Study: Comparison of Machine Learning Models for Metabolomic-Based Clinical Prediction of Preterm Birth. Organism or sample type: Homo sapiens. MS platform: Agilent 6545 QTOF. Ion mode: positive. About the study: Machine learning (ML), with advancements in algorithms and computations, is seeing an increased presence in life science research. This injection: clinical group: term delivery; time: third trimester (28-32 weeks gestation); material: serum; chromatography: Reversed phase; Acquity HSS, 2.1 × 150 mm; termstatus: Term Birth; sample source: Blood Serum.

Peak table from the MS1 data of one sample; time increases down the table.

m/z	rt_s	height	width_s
191.044	234	1.0e3	3
240.159	234	7.6e2	3
360.188	234	6.3e2	14
211.144	234	5.6e2	5
233.126	235	3.0e3	5
330.178	235	2.3e3	3
104.536	235	6.9e2	3
280.122	235	6.4e2	9
258.206	235	6.2e2	4
224.127	235	5.1e2	10
208.095	235	1.6e3	4
246.170	235	3.7e3	3
179.128	235	1.3e3	3
478.251	236	2.2e3	7
214.008	236	2.1e3	4
521.296	236	1.3e3	10
191.030	236	7.3e2	3
437.224	236	6.5e2	4
144.102	236	3.2e3	3
445.230	236	2.0e3	5
125.107	236	1.6e3	3
88.039	236	1.4e3	3
338.193	236	1.3e3	4
352.222	236	7.5e2	3
109.064	236	5.3e2	10
101.060	236	5.1e2	3
289.125	236	1.8e3	4
405.217	236	8.4e2	7
128.071	236	8.0e2	5
125.541	236	7.9e2	7
146.056	236	6.6e2	6
194.118	237	2.9e3	4
247.078	237	2.7e3	4
488.271	237	9.6e2	3
256.116	237	8.7e2	4
303.132	237	7.7e2	4
327.201	237	6.8e2	3
650.312	237	5.4e2	3
223.144	237	5.4e2	4
101.020	237	2.9e3	4
105.033	237	2.3e3	3
344.227	237	2.3e3	3
176.068	237	2.0e3	4
206.012	237	1.6e3	4
80.507	237	1.0e3	4
121.534	237	1.0e3	4
126.531	237	7.0e2	4
386.154	237	6.0e2	5
181.123	237	5.6e2	3
255.170	237	2.8e3	3
124.077	237	1.7e3	4
148.562	237	6.4e2	3
345.178	238	2.5e3	3
170.081	238	2.2e3	3
202.048	238	9.7e2	3
214.045	238	8.3e2	4
259.054	238	6.4e2	5
241.068	238	6.3e2	4
413.214	238	5.3e2	5
409.203	238	7.3e2	6
320.125	238	6.4e2	4
499.251	238	2.2e3	3
269.185	238	9.2e2	3
229.141	238	8.6e2	4
211.058	238	6.0e2	4
471.256	238	5.3e2	20
154.086	238	5.1e2	6
203.029	239	9.3e2	4
631.329	239	7.0e2	13
205.084	239	5.2e2	4
183.101	239	3.3e3	8
654.346	239	2.8e3	5
218.138	239	6.0e2	8
323.196	239	8.6e2	5
548.293	239	8.1e2	9
265.105	239	7.3e2	8
286.164	239	5.9e2	4
284.159	239	5.2e2	4
559.309	240	3.5e3	14
388.219	240	3.3e3	3
764.430	240	2.1e3	5
189.014	240	1.2e3	3
686.371	240	7.8e2	7
215.023	240	5.2e2	5
151.073	240	2.0e3	3
427.230	240	8.4e2	4
839.450	240	1.3e3	17
196.102	240	1.3e3	3
557.294	240	9.5e2	17
147.031	240	8.5e2	36
603.334	240	7.9e2	14
444.245	240	6.7e2	28
570.325	240	5.3e2	14
179.068	241	3.3e3	4
305.148	241	1.2e3	3
199.058	241	1.2e3	3
728.382	241	2.1e3	6
363.161	241	1.2e3	3
290.159	241	8.5e2	4
307.162	241	8.4e2	4
